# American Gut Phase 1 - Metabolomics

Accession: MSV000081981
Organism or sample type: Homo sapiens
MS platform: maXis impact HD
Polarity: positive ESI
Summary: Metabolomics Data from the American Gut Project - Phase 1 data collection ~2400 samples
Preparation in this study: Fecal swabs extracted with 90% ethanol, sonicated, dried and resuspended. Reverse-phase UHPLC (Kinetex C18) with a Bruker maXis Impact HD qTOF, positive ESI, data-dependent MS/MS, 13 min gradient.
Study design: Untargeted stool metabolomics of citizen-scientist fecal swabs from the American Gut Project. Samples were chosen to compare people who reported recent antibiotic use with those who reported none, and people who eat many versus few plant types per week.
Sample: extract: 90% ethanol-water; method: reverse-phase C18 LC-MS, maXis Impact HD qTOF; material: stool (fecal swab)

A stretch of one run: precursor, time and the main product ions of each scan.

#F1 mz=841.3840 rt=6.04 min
133.0833 [5] 183.1192 [4] 279.2140 [10] 339.2461 [5] 502.2832 [5] 541.2817 [5] 721.3446 [4] 779.3809 [6] 780.3777 [6] 781.3604 [11] 782.3649 [6] 837.4384 [4] 839.4056 [34] 841.3888 [100]

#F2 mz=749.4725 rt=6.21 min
89.0596 [20] 133.0858 [29] 177.1122 [15] 221.1391 [6] 227.2011 [100] 228.2047 [19] 247.2057 [5] 291.2345 [7] 407.2039 [5] 729.5038 [5] 746.5261 [38] 746.9709 [34] 747.4730 [29] 747.5295 [23]

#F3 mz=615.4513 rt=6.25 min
89.0595 [7] 133.0856 [6] 227.2008 [100] 228.2043 [16] 597.4210 [12] 598.4249 [4] 615.4507 [12]

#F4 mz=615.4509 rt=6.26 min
89.0598 [5] 133.0859 [8] 227.2009 [100] 228.2043 [16] 597.4218 [17] 598.4233 [6] 615.4518 [19]

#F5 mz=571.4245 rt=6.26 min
89.0598 [4] 133.0862 [5] 227.2010 [100] 228.2043 [14] 553.3956 [13] 554.3990 [4] 571.4254 [8]

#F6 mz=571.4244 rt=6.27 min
89.0597 [5] 133.0857 [4] 227.2008 [100] 228.2043 [16] 553.3956 [13] 554.3997 [5] 571.4249 [9]

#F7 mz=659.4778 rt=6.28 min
89.0602 [6] 133.0858 [6] 227.2009 [100] 228.2046 [16] 641.4472 [11] 659.4782 [15]

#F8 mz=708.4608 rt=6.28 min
89.0587 [2] 133.0860 [3] 177.1124 [2] 227.2020 [2] 507.2822 [3] 705.4274 [3] 705.9196 [3] 708.4595 [100]

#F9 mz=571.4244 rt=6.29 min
133.0861 [5] 227.2008 [100] 228.2047 [16] 553.3952 [14] 554.3976 [5] 571.4244 [9]

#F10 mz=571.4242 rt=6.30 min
89.0596 [5] 133.0852 [5] 227.2008 [100] 228.2043 [15] 553.3954 [13] 554.3969 [5] 571.4249 [9]

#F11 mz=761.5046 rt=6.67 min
87.0445 [6] 89.0598 [6] 144.0798 [3] 221.1361 [4] 307.2605 [4] 325.2710 [4] 585.3379 [4] 603.8723 [3] 607.9458 [3] 645.3607 [5] 758.4316 [3] 758.5507 [3] 759.9857 [3] 761.5013 [100]

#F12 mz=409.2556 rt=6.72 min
82.9467 [23] 192.1320 [25] 221.1378 [17] 225.0406 [19] 283.2141 [23] 289.2196 [24] 290.2171 [17] 295.1450 [25] 318.2439 [19] 347.2246 [17] 349.2354 [100] 350.2402 [21] 368.1644 [16] 407.2766 [16]

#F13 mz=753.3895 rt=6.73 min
133.0854 [29] 177.1107 [26] 325.2773 [29] 453.2989 [32] 513.3256 [35] 573.3331 [22] 631.3812 [23] 633.3625 [51] 691.4003 [35] 693.3822 [87] 749.4631 [61] 750.4695 [79] 751.4234 [100] 751.4830 [96]

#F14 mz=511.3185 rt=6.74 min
85.1023 [4] 117.0911 [6] 133.0853 [15] 146.0958 [4] 177.1102 [8] 227.2027 [13] 255.2332 [76] 256.2287 [9] 315.2183 [7] 444.4297 [4] 508.2961 [4] 508.8472 [9] 509.3082 [10] 511.3199 [100]

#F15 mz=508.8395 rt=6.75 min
89.0597 [16] 123.1157 [4] 124.0816 [5] 133.0840 [5] 155.0982 [5] 227.2000 [20] 255.2004 [8] 255.2317 [100] 256.2358 [17] 500.8310 [7] 507.2975 [19]

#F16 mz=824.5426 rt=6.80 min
89.0586 [1] 255.2318 [4] 256.2345 [4] 257.2393 [2] 595.3278 [2] 820.5959 [2] 824.5433 [100]

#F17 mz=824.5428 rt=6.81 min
255.2318 [3] 256.2368 [4] 595.3273 [2] 820.5949 [3] 821.5891 [1] 824.5431 [100]

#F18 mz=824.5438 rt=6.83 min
255.2309 [3] 256.2348 [2] 595.3307 [3] 820.5840 [2] 821.5919 [2] 824.5435 [100]

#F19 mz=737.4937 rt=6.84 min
735.4867 [100] 737.4922 [11]

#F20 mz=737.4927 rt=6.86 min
735.4874 [100] 737.4938 [10]

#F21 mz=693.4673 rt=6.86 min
691.4612 [100] 693.4658 [10]

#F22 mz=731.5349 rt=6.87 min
89.0594 [6] 133.0849 [7] 255.2322 [100] 256.2353 [15] 713.5060 [7] 731.5358 [15]

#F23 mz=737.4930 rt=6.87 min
735.4866 [100] 737.4930 [11]

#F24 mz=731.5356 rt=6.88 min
89.0598 [4] 133.0856 [6] 255.2318 [100] 256.2355 [18] 713.5054 [6] 731.5326 [15]

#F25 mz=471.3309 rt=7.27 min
87.0426 [4] 137.0872 [6] 151.1481 [5] 209.1561 [4] 225.1442 [4] 288.2342 [4] 297.2481 [8] 304.1343 [8] 360.0851 [4] 413.3330 [4] 453.3116 [5] 467.4426 [4] 468.3185 [4] 471.3298 [100]

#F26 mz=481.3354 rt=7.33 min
87.0438 [4] 89.0599 [22] 133.0834 [14] 155.0995 [5] 283.2640 [100] 284.2677 [13] 479.3352 [19]

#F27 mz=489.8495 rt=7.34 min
89.0606 [12] 95.0870 [12] 97.1020 [6] 133.0918 [7] 144.0760 [6] 171.1388 [23] 175.0999 [8] 177.1095 [7] 239.2383 [11] 255.2470 [7] 283.2639 [100] 284.2644 [23] 357.2738 [7] 488.2907 [7]

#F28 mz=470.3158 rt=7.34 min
81.0678 [15] 89.0598 [18] 115.0831 [7] 135.1067 [8] 154.0975 [9] 263.1916 [7] 283.2270 [16] 283.2650 [100] 284.2678 [24] 309.6938 [8] 327.2222 [7] 334.3208 [8] 431.8171 [7] 467.2941 [9]

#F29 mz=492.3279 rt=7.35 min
89.0596 [16] 123.1168 [5] 131.0737 [8] 133.0867 [9] 171.1366 [10] 177.1130 [4] 239.2473 [6] 283.2651 [100] 284.2670 [18] 489.3561 [4]

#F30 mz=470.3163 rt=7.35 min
85.0973 [4] 133.0865 [9] 151.1439 [4] 163.1539 [5] 166.0896 [6] 239.2345 [14] 255.2212 [5] 283.2649 [100] 284.2701 [18] 375.8501 [4] 467.2980 [5] 468.3691 [7] 470.3194 [8]

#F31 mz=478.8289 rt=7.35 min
87.0437 [6] 89.0580 [12] 133.0857 [31] 175.0972 [5] 177.1137 [20] 200.1319 [5] 221.1337 [8] 239.2370 [6] 283.2632 [100] 284.2671 [22] 477.3249 [4]

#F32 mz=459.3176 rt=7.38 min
81.0698 [5] 85.0994 [6] 89.0581 [21] 102.0664 [6] 109.1015 [4] 133.0851 [26] 177.1152 [9] 221.1354 [9] 239.2330 [6] 283.2625 [100] 284.2651 [10] 285.2784 [5] 457.3535 [26]

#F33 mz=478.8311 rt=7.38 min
85.1036 [4] 89.0592 [16] 95.0859 [5] 133.0843 [19] 155.1008 [8] 177.1122 [6] 199.1236 [4] 199.1685 [4] 222.1389 [4] 239.2317 [5] 255.2358 [6] 283.2644 [100] 284.2641 [6] 298.6785 [5]

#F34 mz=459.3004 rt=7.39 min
89.0589 [24] 90.0634 [6] 131.0726 [4] 133.0847 [18] 177.1123 [15] 178.1157 [5] 239.2362 [4] 265.1649 [5] 283.2261 [4] 283.2624 [100] 284.2654 [11] 457.3557 [13]

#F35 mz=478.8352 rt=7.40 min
81.0287 [6] 89.0603 [15] 109.1000 [6] 133.0904 [11] 137.1334 [5] 177.1160 [9] 255.2366 [4] 283.2637 [100] 284.2664 [22]

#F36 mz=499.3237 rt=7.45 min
99.0828 [5] 133.0874 [4] 146.0849 [5] 149.1290 [8] 234.9137 [5] 255.2221 [5] 283.2820 [5] 309.2736 [4] 309.3022 [5] 310.2755 [4] 424.3717 [4] 455.3539 [5] 497.3366 [12] 499.3243 [100]

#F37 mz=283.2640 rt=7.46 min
81.0735 [9] 83.0856 [7] 99.1074 [8] 147.1084 [6] 184.2052 [5] 208.1753 [5] 242.2557 [6] 283.2654 [100]

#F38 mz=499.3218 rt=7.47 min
89.0575 [14] 102.0569 [8] 133.0866 [8] 163.1555 [9] 175.1305 [11] 177.1137 [13] 190.1632 [8] 217.1658 [8] 228.0857 [8] 245.2251 [7] 283.2556 [8] 381.3001 [10] 497.3447 [13] 499.3242 [100]

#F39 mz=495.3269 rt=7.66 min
133.0883 [7] 177.1136 [6] 283.2635 [100] 284.2642 [19] 477.3740 [8] 478.3770 [4] 495.3289 [51]

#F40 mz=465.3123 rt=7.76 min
91.0545 [8] 93.0708 [7] 161.1350 [7] 165.0597 [7] 166.0874 [7] 193.1463 [9] 255.2491 [12] 298.8114 [7] 312.2886 [10] 341.9212 [6] 405.2944 [19] 421.3472 [6] 463.3325 [13] 465.3170 [100]

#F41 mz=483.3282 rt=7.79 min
481.3499 [100] 483.3350 [22]

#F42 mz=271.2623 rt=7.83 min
209.2681 [100]

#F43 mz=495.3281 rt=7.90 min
89.0599 [19] 133.0852 [22] 177.1131 [7] 267.2686 [6] 311.2942 [100] 312.3017 [16] 495.3214 [71]

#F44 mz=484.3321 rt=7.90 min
89.0602 [6] 188.1014 [10] 210.1142 [6] 311.2953 [100] 312.2975 [10] 481.2599 [4] 481.3516 [6] 482.3439 [7]

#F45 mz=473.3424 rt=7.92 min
89.0606 [9] 102.0659 [5] 109.1023 [4] 131.0699 [5] 133.0854 [18] 173.1540 [4] 175.0942 [5] 175.1322 [4] 265.1657 [4] 311.2935 [100] 312.3009 [18] 313.3065 [5] 471.3332 [10]

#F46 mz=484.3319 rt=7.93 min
81.0712 [5] 89.0590 [4] 95.0846 [6] 109.1028 [6] 133.0858 [7] 173.1526 [5] 177.1132 [4] 188.1012 [5] 267.2650 [10] 311.2949 [100] 312.2967 [10] 481.3467 [6]

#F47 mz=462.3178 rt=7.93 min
89.0592 [22] 95.0841 [7] 99.1187 [11] 109.1069 [10] 133.0856 [34] 209.1923 [9] 210.1167 [8] 227.1882 [9] 235.2455 [9] 267.2721 [9] 268.2763 [8] 311.2909 [100] 312.3063 [13] 405.3058 [8]

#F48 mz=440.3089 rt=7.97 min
98.9865 [45] 111.1138 [50] 133.0779 [47] 139.1746 [41] 193.1974 [29] 199.1653 [70] 203.1775 [29] 205.1011 [29] 286.2316 [30] 311.2980 [100] 382.3717 [53] 437.2337 [44] 438.2474 [39] 438.4978 [65]

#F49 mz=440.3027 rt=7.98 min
85.1015 [53] 103.0415 [47] 123.1160 [82] 152.0074 [53] 161.1328 [45] 162.9876 [55] 184.1726 [60] 194.1972 [40] 311.2924 [65] 420.3775 [47] 424.3742 [45] 426.3801 [45] 436.2505 [45] 438.5067 [100]

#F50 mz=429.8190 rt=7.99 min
87.0462 [7] 89.0606 [8] 133.0866 [13] 166.0863 [6] 179.0005 [6] 188.1050 [7] 227.2053 [10] 263.0526 [6] 311.2933 [100] 312.3002 [18] 360.3064 [8] 415.2520 [7] 427.2960 [7] 428.3126 [8]

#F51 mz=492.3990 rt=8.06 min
111.1167 [5] 210.1102 [6] 283.2628 [14] 311.2946 [100] 312.2945 [32] 322.2259 [5] 419.3181 [6] 475.3608 [6]

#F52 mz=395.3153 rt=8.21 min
89.0641 [76] 96.0907 [65] 97.1013 [45] 121.1052 [49] 259.1853 [35] 351.2450 [45] 361.3432 [41] 375.3712 [100] 376.2746 [37] 379.3147 [63] 393.3091 [65]

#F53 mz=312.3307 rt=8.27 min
125.0944 [30] 163.1517 [20] 184.1702 [27] 225.0350 [19] 229.2036 [24] 270.2788 [60] 271.2256 [22] 271.2758 [36] 279.1236 [29] 308.8978 [16] 310.3065 [100] 310.3498 [58]

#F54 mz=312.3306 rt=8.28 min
97.0646 [22] 125.0918 [33] 149.1312 [24] 182.8765 [16] 198.1551 [27] 247.1327 [20] 248.2813 [25] 267.2292 [21] 268.1060 [20] 269.1432 [28] 271.8413 [27] 286.1855 [19] 293.2849 [17] 310.3499 [100]

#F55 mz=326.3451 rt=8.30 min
85.1032 [12] 88.0753 [9] 124.1217 [7] 149.1323 [7] 153.1253 [13] 161.1291 [6] 199.1561 [6] 207.2041 [9] 209.1321 [7] 242.2880 [7] 267.2557 [8] 291.1074 [9] 324.3225 [7] 326.3439 [100]

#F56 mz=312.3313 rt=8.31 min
88.0431 [14] 102.0891 [16] 125.1037 [20] 159.1583 [16] 181.1757 [15] 187.1523 [10] 193.1290 [20] 209.1933 [16] 250.1645 [14] 252.2789 [15] 275.2697 [14] 310.3066 [33] 310.3482 [100]

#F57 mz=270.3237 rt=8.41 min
85.1015 [44] 95.0845 [81] 102.0539 [92] 107.0469 [100] 113.1316 [64] 173.1281 [92] 193.0618 [61] 203.1430 [78] 251.2041 [69]

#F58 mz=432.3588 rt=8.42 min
98.9843 [100] 109.1020 [40] 110.1022 [17] 116.9929 [11] 117.0907 [11] 152.0761 [11] 179.1783 [11] 191.1067 [64] 192.1147 [11] 196.1223 [10] 281.1111 [11] 430.1491 [10] 430.3707 [10] 432.3550 [40]

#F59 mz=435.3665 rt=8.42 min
98.9833 [100] 191.1102 [6] 197.0118 [9] 213.1928 [4] 227.1329 [5] 433.3538 [10]

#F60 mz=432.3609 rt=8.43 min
95.0881 [7] 98.9843 [100] 104.1210 [8] 109.0978 [9] 116.9925 [12] 167.0683 [10] 191.1056 [20] 268.2820 [7] 373.6763 [7] 386.9541 [7] 415.2612 [7] 430.2766 [9] 430.3829 [10] 432.3594 [22]

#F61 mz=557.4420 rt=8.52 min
86.0595 [4] 99.0796 [2] 117.0898 [13] 173.1563 [4] 174.1493 [2] 175.1359 [10] 231.2029 [2] 233.1754 [5] 283.2588 [3] 515.3187 [2] 541.4666 [2] 554.4244 [5] 555.3909 [51] 557.4424 [100]

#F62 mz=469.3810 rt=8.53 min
91.0768 [2] 112.1169 [2] 208.0649 [2] 239.1501 [2] 335.2806 [2] 409.3709 [2] 421.3490 [2] 428.1004 [2] 433.8626 [2] 466.5283 [6] 467.2616 [3] 467.3342 [38] 467.5385 [3] 469.3853 [100]

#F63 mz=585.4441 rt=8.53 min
133.0849 [27] 173.1511 [25] 227.2001 [35] 282.2762 [28] 283.2630 [48] 284.2708 [23] 311.3045 [37] 312.2939 [32] 345.3465 [25] 378.2054 [24] 582.4035 [100] 582.8822 [25] 582.9231 [39] 583.4230 [75]

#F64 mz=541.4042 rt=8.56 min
87.0411 [7] 89.0601 [8] 175.1553 [9] 188.1371 [8] 200.1252 [8] 223.0621 [8] 256.2703 [8] 262.2076 [8] 282.2772 [12] 283.2569 [9] 495.3861 [10] 538.4248 [13] 539.3770 [18] 541.4098 [100]

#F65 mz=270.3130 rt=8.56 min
95.0857 [6] 97.0989 [7] 195.1385 [9] 226.2599 [8] 231.1321 [4] 270.3148 [100]

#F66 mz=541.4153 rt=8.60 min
77.0490 [75] 87.0435 [83] 117.0909 [83] 133.0868 [57] 227.2021 [100] 283.2598 [95] 313.2762 [65] 321.2319 [60] 371.1068 [60] 409.2989 [58] 447.2344 [57] 538.5603 [98] 539.4020 [82] 539.5352 [57]

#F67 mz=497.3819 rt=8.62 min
81.0711 [11] 83.0888 [9] 87.0421 [13] 98.9830 [34] 117.0840 [9] 122.0163 [10] 139.1493 [9] 160.0770 [20] 177.1050 [26] 208.2200 [9] 370.2734 [11] 435.3242 [8] 494.5663 [9] 497.3840 [100]

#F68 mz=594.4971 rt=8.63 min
113.0847 [6] 117.0915 [13] 171.1378 [6] 175.1308 [6] 279.2339 [18] 309.3264 [9] 310.3112 [25] 327.3358 [6] 339.3276 [100] 340.3304 [35] 577.4659 [22] 591.4189 [9] 592.3728 [6] 592.4552 [7]

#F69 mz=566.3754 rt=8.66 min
117.0911 [22] 175.1379 [7] 227.2035 [44] 255.2337 [11] 282.2783 [18] 283.2607 [11] 309.2690 [14] 310.3082 [25] 311.3005 [12] 563.3638 [14] 563.9134 [11] 564.3498 [10] 564.3950 [16] 566.3740 [100]

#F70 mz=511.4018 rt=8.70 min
109.1029 [5] 164.1088 [6] 171.1327 [7] 217.1923 [5] 227.1931 [13] 255.2342 [6] 266.9970 [5] 274.0898 [6] 315.2868 [9] 389.3806 [5] 508.3602 [11] 508.5472 [27] 509.3711 [9] 511.3949 [100]

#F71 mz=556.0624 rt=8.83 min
87.0440 [15] 115.0727 [7] 117.0909 [12] 133.0849 [5] 175.1275 [7] 185.1369 [4] 225.1609 [5] 233.1771 [7] 244.1634 [4] 312.2985 [4] 553.2874 [4] 553.4062 [100] 554.4130 [34]

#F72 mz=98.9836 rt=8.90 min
98.9854 [100] 99.0575 [5]

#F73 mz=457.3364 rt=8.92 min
83.0808 [8] 123.0424 [6] 168.1749 [6] 182.1037 [6] 216.0637 [6] 243.1869 [6] 249.0808 [6] 276.1979 [5] 284.3552 [6] 390.3438 [9] 404.2287 [6] 438.3672 [7] 455.2301 [7] 457.3430 [100]

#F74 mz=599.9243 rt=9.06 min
87.0446 [100] 103.0714 [38] 117.0926 [37] 171.1108 [47] 175.1334 [42] 219.1223 [40] 243.9313 [62] 255.2258 [40] 315.7177 [41] 372.3202 [42] 399.2288 [47] 506.2770 [37] 596.6024 [53] 597.4343 [85]

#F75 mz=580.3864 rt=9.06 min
115.0743 [15] 117.0925 [28] 175.1355 [19] 176.1373 [12] 215.1421 [17] 227.2022 [13] 255.2298 [15] 273.1897 [20] 296.2601 [10] 310.3111 [22] 353.1484 [11] 519.3973 [10] 578.4142 [17] 580.3868 [100]

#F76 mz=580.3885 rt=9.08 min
117.0902 [21] 154.0901 [11] 169.1181 [11] 176.1327 [14] 211.0486 [10] 227.2004 [12] 247.8278 [10] 255.2341 [12] 282.2788 [13] 283.2902 [15] 313.2780 [10] 503.3243 [12] 578.4148 [11] 580.3877 [100]

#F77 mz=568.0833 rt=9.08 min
117.0916 [9] 175.1325 [5] 281.2958 [21] 282.2789 [100] 283.2820 [23] 284.2882 [5] 299.3026 [13] 309.3284 [11] 310.3110 [92] 311.3152 [20] 327.3367 [17] 328.3413 [8] 565.5693 [66] 566.5693 [34]

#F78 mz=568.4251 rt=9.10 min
175.1320 [5] 281.3002 [10] 282.2804 [93] 283.2829 [19] 299.3052 [23] 300.3082 [6] 309.3284 [8] 310.3113 [100] 311.3126 [25] 327.3397 [18] 328.3383 [10] 565.5676 [66] 566.5688 [38]

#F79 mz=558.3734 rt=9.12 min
87.0435 [47] 124.0847 [62] 125.0834 [15] 185.1283 [22] 213.2232 [18] 233.1815 [21] 235.2316 [16] 247.2468 [14] 497.4841 [18] 515.3052 [18] 537.4926 [20] 538.4495 [14] 556.4057 [34] 558.3718 [100]

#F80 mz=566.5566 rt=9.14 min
87.0450 [5] 117.0886 [6] 281.2972 [8] 282.2801 [90] 283.2813 [16] 299.3089 [24] 300.3081 [4] 309.3248 [21] 310.3107 [100] 311.3136 [23] 327.3379 [33]

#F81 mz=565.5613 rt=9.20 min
281.2969 [13] 282.2799 [100] 283.2802 [20] 299.3033 [20] 300.3073 [7] 309.3252 [14] 310.3109 [92] 311.3119 [21] 312.3205 [5] 327.3375 [21] 328.3362 [8] 565.5651 [86]

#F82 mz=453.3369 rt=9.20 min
81.0279 [7] 98.9838 [27] 187.0365 [97] 188.0426 [6] 352.3737 [14] 436.3643 [5] 450.3596 [6] 451.2298 [9] 451.3177 [5] 453.3320 [100]

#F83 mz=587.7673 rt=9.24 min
86.0563 [13] 87.0447 [17] 117.0921 [24] 118.0922 [20] 146.1123 [15] 175.1348 [100] 204.1525 [29] 233.1781 [29] 349.9652 [15] 584.4152 [18] 584.4540 [37] 585.4003 [14] 585.4489 [18] 586.0449 [16]

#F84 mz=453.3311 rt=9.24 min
127.1461 [7] 187.0380 [15] 188.0462 [8] 212.1083 [5] 330.0070 [10] 366.1974 [8] 397.0144 [7] 417.2433 [5] 418.4526 [7] 435.3448 [6] 436.4933 [6] 453.3354 [100]

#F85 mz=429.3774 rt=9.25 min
84.0849 [11] 149.0979 [15] 151.0764 [18] 165.0898 [100] 167.0721 [86] 175.1119 [10] 177.0901 [13] 179.0736 [11] 207.1125 [28] 239.1789 [12] 247.1675 [12] 345.2751 [10] 427.2971 [43] 429.3722 [83]

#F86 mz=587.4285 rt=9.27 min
79.0660 [16] 108.0881 [15] 117.0906 [100] 118.0921 [15] 146.1095 [22] 175.1342 [68] 176.1415 [17] 224.1702 [20] 233.1748 [23] 243.1609 [15] 407.3039 [32] 561.8749 [17] 568.5056 [16] 585.4016 [26]

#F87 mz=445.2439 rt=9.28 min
163.1132 [42] 179.0692 [41] 226.1098 [36] 289.2957 [41] 313.0590 [38] 359.0317 [38] 399.2300 [42] 417.2452 [39] 425.3300 [55] 427.3748 [34] 442.4520 [41] 443.2586 [38] 443.2932 [100] 443.3401 [95]

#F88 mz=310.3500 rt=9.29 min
153.0237 [5] 270.2828 [13] 293.1684 [8] 308.3355 [6] 310.3517 [100]

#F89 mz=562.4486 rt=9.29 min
227.2116 [5] 281.2938 [19] 282.2469 [4] 282.2805 [100] 283.2799 [5] 299.3077 [15] 309.3250 [11] 310.3093 [100] 311.3132 [20] 327.3360 [9] 328.3431 [4] 559.3873 [23] 560.3801 [7] 562.4418 [7]

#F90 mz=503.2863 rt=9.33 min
101.0599 [8] 151.0780 [6] 167.9728 [6] 168.0746 [10] 229.2110 [8] 233.0793 [7] 235.1680 [8] 254.2502 [7] 411.2750 [7] 457.2847 [26] 458.2881 [8] 500.4008 [11] 501.3861 [20] 503.2790 [100]

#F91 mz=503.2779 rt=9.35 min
85.0303 [8] 85.1019 [6] 95.0853 [6] 137.0931 [8] 175.1352 [8] 373.2604 [8] 376.9715 [9] 399.2383 [6] 422.7941 [7] 457.2806 [10] 478.4059 [7] 501.3322 [16] 501.3776 [15] 503.2836 [100]
